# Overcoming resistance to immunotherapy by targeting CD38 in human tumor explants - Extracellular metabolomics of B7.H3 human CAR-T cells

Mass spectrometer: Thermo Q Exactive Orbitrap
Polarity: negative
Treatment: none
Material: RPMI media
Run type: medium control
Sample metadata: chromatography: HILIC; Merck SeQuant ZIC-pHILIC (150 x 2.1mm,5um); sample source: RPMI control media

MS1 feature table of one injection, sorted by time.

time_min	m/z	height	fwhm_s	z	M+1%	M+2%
5.38	414.086	5.2e5	39	-	-	-
5.38	507.202	2.6e5	16	-	-	-
5.39	200.092	3.4e5	57	-	-	-
5.41	461.074	2.6e5	13	-	-	-
5.43	448.162	7.6e5	13	-	-	-
5.43	347.042	4.9e5	10	-	-	-
5.43	173.026	4.9e5	15	-	-	-
5.43	260.049	4.6e5	30	-	-	-
5.43	207.077	3.3e5	18	-	-	-
5.43	210.025	3.1e5	13	-	-	-
5.43	172.080	3.0e5	16	-	-	-
5.43	356.079	3.0e5	9	-	-	-
5.43	299.041	2.9e5	36	-	-	-
5.43	146.061	2.5e5	6	-	-	-
5.43	337.073	2.5e5	13	-	-	-
5.45	328.980	1.8e6	14	1	14	-
5.45	130.080	1.7e6	16	-	-	-
5.45	142.051	1.3e6	48	-	-	-
5.45	257.030	1.0e6	45	-	-	-
5.45	130.079	7.1e5	6	-	-	-
5.45	183.006	7.0e5	10	-	-	-
5.45	130.124	5.5e5	11	-	-	-
5.45	217.035	4.0e5	53	-	-	-
5.45	152.035	3.6e5	15	-	-	-
5.45	185.003	2.9e5	9	-	-	-
5.45	288.108	2.6e5	15	-	-	-
5.45	264.026	2.4e5	20	-	-	-
5.47	302.068	1.5e6	13	1	19	-
5.47	250.007	1.1e6	11	-	-	-
5.47	111.008	9.5e5	17	-	-	-
5.47	165.040	6.4e5	47	-	-	-
5.47	327.984	5.3e5	17	-	-	-
5.47	301.072	4.7e5	9	-	-	-
5.47	215.082	4.5e5	13	-	-	-
5.47	357.046	4.4e5	21	-	-	-
5.47	289.155	3.8e5	20	-	-	-
5.47	84.045	3.3e5	37	-	-	-
5.47	351.019	2.5e5	11	-	-	-
5.49	413.083	2.7e6	44	-	-	-
5.49	278.124	1.2e6	10	1	15	-
5.49	158.082	1.1e6	30	-	-	-
5.49	99.008	5.9e5	22	-	-	-
5.49	463.072	4.3e5	41	-	-	-
5.49	256.046	3.3e5	29	-	-	-
5.49	265.057	3.2e5	23	-	-	-
5.49	116.959	3.0e5	51	-	-	-
5.49	317.101	2.5e5	13	-	-	-
5.51	263.022	2.3e6	22	-	-	-
5.51	103.015	1.8e6	11	-	-	-
5.51	216.087	1.6e6	49	-	-	-
5.51	170.079	1.3e6	14	-	-	-
5.51	199.024	9.0e5	101	-	-	-
5.51	150.023	5.2e5	18	-	-	-
5.51	194.905	4.4e5	67	-	-	-
5.51	188.092	4.4e5	24	-	-	-
5.51	190.051	4.2e5	18	-	-	-
5.51	180.103	4.0e5	20	-	-	-
5.51	238.127	3.6e5	60	-	-	-
5.51	176.028	3.4e5	22	-	-	-
5.51	156.066	3.4e5	47	-	-	-
5.51	228.098	3.3e5	20	-	-	-
5.51	225.051	2.9e5	40	-	-	-
5.51	198.113	2.7e5	23	-	-	-
5.53	154.947	6.6e5	23	-	-	-
5.53	463.035	6.1e5	28	1	38	-
5.53	218.067	5.0e5	20	-	-	-
5.53	228.051	4.8e5	8	-	-	-
5.53	390.157	4.1e5	18	-	-	-
5.53	232.134	3.3e5	26	-	-	-
5.53	164.056	3.0e5	10	-	-	-
5.53	281.150	3.0e5	46	-	-	-
5.53	196.097	2.7e5	28	-	-	-
5.55	103.040	2.3e6	51	1	7	-
5.55	172.958	1.7e6	44	-	-	-
5.55	224.092	1.1e6	24	-	-	-
5.55	130.096	8.2e5	11	-	-	-
5.55	136.101	8.1e5	17	-	-	-
5.55	353.048	7.9e5	8	-	-	-
5.55	232.924	5.4e5	7	-	-	-
5.55	199.072	4.1e5	44	-	-	-
5.55	96.969	3.8e5	31	-	-	-
5.55	250.019	2.6e5	23	-	-	-
5.57	146.046	2.7e6	70	-	-	-
5.57	131.084	2.5e6	16	-	-	-
5.57	130.047	1.2e6	14	-	-	-
5.57	283.163	1.2e6	16	-	-	-
5.57	130.076	7.9e5	13	-	-	-
5.57	243.067	4.6e5	18	-	-	-
5.57	170.997	3.6e5	53	-	-	-
5.57	188.077	3.4e5	10	-	-	-
5.57	289.056	2.8e5	31	-	-	-
5.57	276.044	2.7e5	14	-	-	-
5.57	327.996	2.5e5	17	-	-	-
5.59	130.095	1.0e6	18	-	-	-
5.59	130.071	8.4e5	8	-	-	-
5.59	89.021	8.4e5	11	-	-	-
5.59	258.920	5.3e5	39	-	-	-
5.61	166.054	2.1e6	250	-	-	-
5.61	107.036	9.3e5	5	-	-	-
5.61	156.103	5.9e5	45	-	-	-
5.61	130.069	4.7e5	13	-	-	-
5.61	74.025	3.0e5	29	-	-	-
5.61	357.093	2.4e5	41	-	-	-
5.62	130.104	7.4e5	14	-	-	-
5.62	142.087	3.2e5	47	-	-	-
5.64	242.139	1.2e6	23	-	-	-
5.64	130.047	8.6e5	5	-	-	-
5.64	130.127	7.4e5	11	-	-	-
5.66	310.096	7.1e5	85	-	-	-
5.66	170.118	2.7e5	14	-	-	-
5.68	220.064	2.4e5	11	-	-	-
5.70	200.061	4.2e5	29	-	-	-
5.70	174.077	2.5e5	32	-	-	-
5.72	333.091	4.4e5	34	-	-	-
5.72	236.105	3.7e5	36	-	-	-
5.74	116.035	4.6e5	24	-	-	-
5.76	201.057	1.7e6	22	-	-	-
5.76	187.035	3.9e5	5	-	-	-
5.76	99.008	3.1e5	5	-	-	-
5.76	135.066	3.0e5	15	-	-	-
5.80	187.050	3.4e5	10	-	-	-
5.82	133.031	3.4e5	49	-	-	-
5.84	89.002	2.7e5	22	-	-	-
5.87	233.083	3.3e5	23	-	-	-
5.89	130.076	3.9e5	14	-	-	-
5.91	145.014	2.4e6	14	1	10	-
5.91	130.048	7.2e5	9	-	-	-
5.91	261.078	6.5e5	14	-	-	-
5.91	237.004	4.1e5	24	-	-	-
5.91	236.008	3.1e5	7	-	-	-
5.93	237.124	2.3e6	91	-	-	-
5.93	131.084	1.7e6	9	-	-	-
5.93	130.104	7.1e5	18	-	-	-
5.93	130.071	7.0e5	22	-	-	-
5.93	348.952	5.0e5	9	-	-	-
5.93	372.970	4.9e5	34	-	-	-
5.93	256.028	4.1e5	32	-	-	-
5.93	351.019	3.3e5	17	-	-	-
5.93	289.985	2.5e5	14	-	-	-
5.95	288.985	1.8e6	20	-	-	-
5.95	178.072	1.1e6	11	-	-	-
5.95	269.978	8.5e5	33	-	-	-
5.95	366.963	6.4e5	9	-	-	-
5.95	344.975	6.1e5	15	-	-	-
5.95	228.993	5.0e5	20	-	-	-
5.95	267.073	4.4e5	17	-	-	-
5.95	154.051	4.4e5	54	-	-	-
5.95	271.974	4.1e5	8	-	-	-
5.95	336.898	3.1e5	24	-	-	-
5.95	272.972	3.1e5	15	-	-	-
5.95	141.018	2.6e5	11	-	-	-
5.95	213.040	2.5e5	20	-	-	-
5.95	266.998	2.4e5	25	-	-	-
5.97	130.094	2.3e6	17	-	-	-
5.97	116.071	1.8e6	16	-	-	-
5.97	244.063	1.7e6	42	-	-	-
5.97	172.025	1.0e6	36	-	-	-
5.97	71.014	8.7e5	16	-	-	-
5.97	198.040	8.5e5	55	-	-	-
5.97	121.029	7.3e5	70	-	-	-
5.97	261.061	6.4e5	46	-	-	-
5.97	161.009	5.1e5	36	-	-	-
5.97	287.989	4.8e5	24	-	-	-
5.97	329.051	3.3e5	63	-	-	-
5.97	293.997	2.9e5	15	-	-	-
5.97	227.067	2.7e5	24	-	-	-
5.97	127.051	2.5e5	57	-	-	-
5.99	132.094	1.1e6	20	-	-	-
5.99	130.095	1.1e6	16	-	-	-
5.99	136.101	4.9e5	18	-	-	-
5.99	206.067	4.0e5	32	-	-	-
5.99	113.024	4.0e5	20	-	-	-
5.99	269.050	3.7e5	11	-	-	-
5.99	409.025	3.3e5	11	-	-	-
5.99	212.090	3.2e5	14	-	-	-
5.99	169.014	2.9e5	25	-	-	-
5.99	132.868	2.8e5	16	-	-	-
5.99	300.039	2.7e5	23	-	-	-
5.99	215.067	2.4e5	15	-	-	-
5.99	133.095	2.4e5	15	-	-	-
6.01	294.993	1.2e6	24	-	-	-
6.01	130.127	1.1e6	15	-	-	-
6.01	170.079	9.2e5	16	-	-	-
6.01	128.072	8.1e5	44	-	-	-
6.01	219.077	4.7e5	59	-	-	-
6.01	242.102	3.4e5	21	-	-	-
6.01	112.988	2.5e5	13	-	-	-
6.03	131.084	1.9e6	10	-	-	-
6.03	107.036	1.5e6	6	-	-	-
6.03	106.041	6.3e5	10	-	-	-
6.03	176.092	6.2e5	11	-	-	-
6.03	169.098	5.3e5	241	-	-	-
6.03	129.055	5.1e5	73	-	-	-
6.03	130.098	4.8e5	14	-	-	-
6.03	189.004	4.2e5	30	-	-	-
6.03	155.046	4.0e5	14	-	-	-
6.03	83.025	2.7e5	25	-	-	-
6.03	126.031	2.7e5	23	-	-	-
6.03	214.052	2.6e5	20	-	-	-
6.05	130.048	9.1e5	10	-	-	-
6.06	226.996	1.5e6	18	-	-	-
6.06	337.041	1.4e6	29	1	15	-
6.06	71.014	8.1e5	29	-	-	-
6.06	275.040	6.2e5	64	-	-	-
6.06	367.068	4.3e5	13	-	-	-
6.06	163.024	4.1e5	39	-	-	-
6.06	347.027	2.9e5	11	-	-	-
6.06	390.067	2.8e5	22	-	-	-
6.06	128.030	2.4e5	6	-	-	-
6.08	187.048	2.3e6	34	-	-	-
6.08	262.097	1.4e6	10	-	-	-
6.08	359.079	5.7e5	38	-	-	-
6.08	327.100	5.4e5	31	-	-	-
6.08	307.056	4.7e5	33	-	-	-
6.08	201.040	4.5e5	29	-	-	-
6.10	142.998	2.7e6	7	-	-	-
6.10	229.082	1.7e6	42	-	-	-
6.10	187.031	7.2e5	20	-	-	-
6.10	365.089	3.3e5	11	-	-	-
6.12	403.068	7.3e5	28	-	-	-
6.12	367.014	2.9e5	32	-	-	-
6.14	115.020	2.1e6	30	-	-	-
6.14	130.049	3.8e5	10	-	-	-
6.14	141.019	2.8e5	21	-	-	-
6.18	302.000	5.1e5	33	-	-	-
6.18	89.046	3.0e5	22	-	-	-
6.18	130.106	2.7e5	22	-	-	-
6.18	122.024	2.6e5	11	-	-	-
6.20	364.052	9.9e5	28	-	-	-
6.20	99.008	9.1e5	26	-	-	-
6.20	301.020	6.8e5	34	-	-	-
6.20	277.056	3.5e5	13	-	-	-
6.22	275.057	9.4e5	33	-	-	-
6.22	128.030	7.6e5	11	-	-	-
6.22	203.072	3.0e5	13	-	-	-
6.22	274.061	2.5e5	30	-	-	-
6.24	288.040	1.4e6	9	-	-	-
6.24	225.064	1.3e6	21	1	16	-
6.24	187.033	1.1e6	30	-	-	-
6.24	246.066	8.2e5	23	-	-	-
6.24	232.924	6.2e5	3	-	-	-
6.24	112.988	4.6e5	24	-	-	-
6.24	307.047	3.6e5	14	-	-	-
6.24	186.973	3.1e5	15	-	-	-
6.24	288.053	2.8e5	20	-	-	-
6.24	187.025	2.7e5	15	-	-	-
6.24	375.073	2.7e5	17	-	-	-
6.26	115.020	2.7e6	7	-	-	-
6.26	187.048	2.2e6	21	-	-	-
6.26	116.050	1.1e6	22	-	-	-
6.26	204.080	2.4e5	11	-	-	-
6.27	319.077	6.2e5	25	-	-	-
6.27	190.035	4.3e5	38	-	-	-
6.27	142.066	4.1e5	16	-	-	-
6.27	204.079	3.1e5	16	-	-	-
6.27	349.058	2.4e5	29	-	-	-
6.29	149.047	2.0e6	21	-	-	-
6.29	191.019	1.7e6	42	-	-	-
6.29	192.998	1.5e6	49	-	-	-
6.29	354.107	1.1e6	20	1	19	-
6.29	385.025	6.9e5	23	-	-	-
6.29	429.153	5.2e5	16	-	-	-
6.29	188.048	4.8e5	26	-	-	-
6.29	177.040	4.7e5	25	-	-	-
6.29	122.024	2.7e5	13	-	-	-
6.29	383.046	2.4e5	26	-	-	-
6.31	322.040	4.6e5	17	-	-	-
6.31	340.070	3.9e5	11	-	-	-
6.31	203.092	3.3e5	17	-	-	-
6.31	148.049	2.4e5	16	-	-	-
6.33	307.066	3.5e5	38	-	-	-
6.35	150.039	1.6e6	22	-	-	-
6.35	233.030	9.1e5	36	-	-	-
6.35	201.088	6.0e5	18	-	-	-
6.35	100.040	4.7e5	25	-	-	-
6.35	211.008	4.4e5	45	-	-	-
6.35	285.085	3.7e5	22	-	-	-
6.35	127.996	2.4e5	27	-	-	-
6.37	192.001	3.3e5	61	-	-	-
6.39	89.027	1.1e6	22	-	-	-
6.39	89.028	4.6e5	23	-	-	-
6.41	128.030	1.0e6	18	-	-	-
6.41	299.068	4.6e5	23	-	-	-
6.41	128.041	4.5e5	40	-	-	-
6.43	257.077	3.7e5	24	-	-	-
6.45	122.024	3.1e5	8	-	-	-
6.45	230.086	2.4e5	22	-	-	-
6.47	150.017	2.4e6	35	1	6	-
6.47	307.112	2.2e6	5	1	16	-
6.47	107.036	1.9e6	6	-	-	-
6.47	245.047	1.4e6	5	-	-	-
6.47	114.024	1.2e6	23	-	-	-
6.47	261.042	1.1e6	5	-	-	-
6.47	243.031	1.0e6	10	-	-	-
6.47	148.051	1.0e6	7	-	-	-
6.47	203.036	8.7e5	5	-	-	-
6.47	131.036	8.7e5	5	-	-	-
6.47	217.052	7.7e5	53	-	-	-
6.47	109.040	7.7e5	5	-	-	-
6.47	333.091	6.0e5	6	-	-	-
6.47	290.040	5.7e5	11	-	-	-
6.47	106.041	5.4e5	5	-	-	-
6.47	154.947	5.1e5	5	-	-	-
6.47	230.047	4.9e5	5	-	-	-
6.47	188.036	4.6e5	24	-	-	-
6.47	149.994	3.9e5	22	-	-	-
6.47	121.040	3.3e5	12	-	-	-
6.47	233.047	2.8e5	8	-	-	-
6.47	165.991	2.7e5	30	-	-	-
6.47	287.057	2.7e5	22	-	-	-
6.47	125.036	2.5e5	13	-	-	-
6.49	323.041	4.9e5	16	-	-	-
6.49	243.081	3.0e5	14	-	-	-
6.49	89.047	2.8e5	17	-	-	-
6.49	293.068	2.6e5	13	-	-	-
6.50	279.059	2.7e6	25	1	14	-
6.50	121.050	2.7e6	14	1	6	-
6.50	225.024	1.1e6	14	-	-	-
6.50	89.022	1.1e6	15	-	-	-
6.50	158.061	4.7e5	33	-	-	-
6.50	112.051	4.4e5	36	-	-	-
6.50	187.054	4.4e5	13	-	-	-
6.50	224.027	3.8e5	10	-	-	-
6.50	251.094	3.5e5	9	-	-	-
6.50	283.068	3.1e5	36	-	-	-
6.50	232.020	3.0e5	28	-	-	-
6.52	115.020	2.1e6	14	-	-	-
6.52	129.032	5.7e5	25	-	-	-
6.52	89.029	2.9e5	20	-	-	-
6.52	128.043	2.9e5	32	-	-	-
6.52	322.045	2.8e5	13	-	-	-
6.54	128.030	8.4e5	22	-	-	-
6.54	147.047	6.3e5	16	-	-	-
6.56	301.041	2.4e5	21	-	-	-
6.58	107.036	1.5e6	5	-	-	-
6.58	307.112	9.3e5	5	-	-	-
6.58	131.036	6.0e5	5	-	-	-
6.58	148.051	4.7e5	8	-	-	-
6.58	333.091	4.2e5	6	-	-	-
6.58	232.924	3.2e5	5	-	-	-
6.58	124.051	2.4e5	16	-	-	-
6.62	131.090	1.8e6	10	-	-	-
6.64	111.008	1.6e6	38	-	-	-
6.64	202.119	5.2e5	15	-	-	-
6.68	270.101	5.1e5	51	-	-	-
6.70	122.036	6.9e5	5	-	-	-
6.70	131.036	6.2e5	6	-	-	-
6.70	148.051	5.4e5	6	-	-	-
6.70	307.112	5.4e5	5	-	-	-
6.70	132.056	4.3e5	5	-	-	-
6.70	333.091	4.0e5	5	-	-	-
6.70	136.051	3.8e5	6	-	-	-
6.70	133.052	3.7e5	8	-	-	-
6.70	134.036	3.5e5	5	-	-	-
6.70	175.062	3.3e5	3	-	-	-
6.70	163.062	2.9e5	7	-	-	-
6.74	142.998	5.7e5	6	-	-	-
6.74	159.015	3.3e5	41	-	-	-
6.79	236.004	6.6e5	41	-	-	-
6.79	153.030	2.6e5	19	-	-	-
6.81	107.036	6.3e5	5	-	-	-
6.81	307.112	3.3e5	5	-	-	-
6.81	306.057	3.1e5	15	-	-	-
6.83	111.008	1.9e6	8	-	-	-
6.93	146.082	9.3e5	15	1	8	-
6.93	107.036	4.9e5	5	-	-	-
6.93	232.924	3.7e5	8	-	-	-
6.95	155.001	1.4e6	68	-	-	-
6.95	102.056	3.6e5	22	-	-	-
6.95	243.899	3.1e5	13	-	-	-
6.97	209.949	2.1e6	14	1	12	14
6.99	257.986	2.6e6	22	-	-	-
6.99	275.995	4.0e5	17	1	12	-
6.99	240.902	3.8e5	14	-	-	-
6.99	297.990	3.0e5	23	-	-	-
6.99	357.937	2.9e5	22	1	32	-
6.99	231.943	2.6e5	14	-	-	-
6.99	320.969	2.5e5	15	1	20	-
7.03	141.017	1.3e6	37	1	7	-
7.03	99.006	5.2e5	42	-	-	-
7.03	339.927	3.7e5	23	-	-	-
7.05	201.025	2.3e6	22	1	3	15
7.08	341.120	4.4e5	10	-	-	-
7.08	449.014	3.0e5	3	-	-	-
7.10	364.037	8.5e5	5	-	-	-
7.10	342.043	3.9e5	10	-	-	-
7.12	302.051	1.8e6	7	-	-	-
7.12	430.084	1.7e6	6	-	-	-
7.12	155.001	1.5e6	18	-	-	-
7.12	324.033	1.1e6	7	-	-	-
7.12	227.960	1.1e6	5	-	-	-
7.12	188.092	9.6e5	8	-	-	-
7.12	171.077	7.2e5	8	-	-	-
7.12	270.046	5.7e5	9	-	-	-
7.12	283.085	5.2e5	6	-	-	-
7.12	307.066	4.8e5	14	-	-	-
7.12	339.123	3.7e5	14	-	-	-
7.12	112.040	2.8e5	5	-	-	-
7.14	317.043	1.4e6	6	-	-	-
7.14	408.089	1.4e6	6	-	-	-
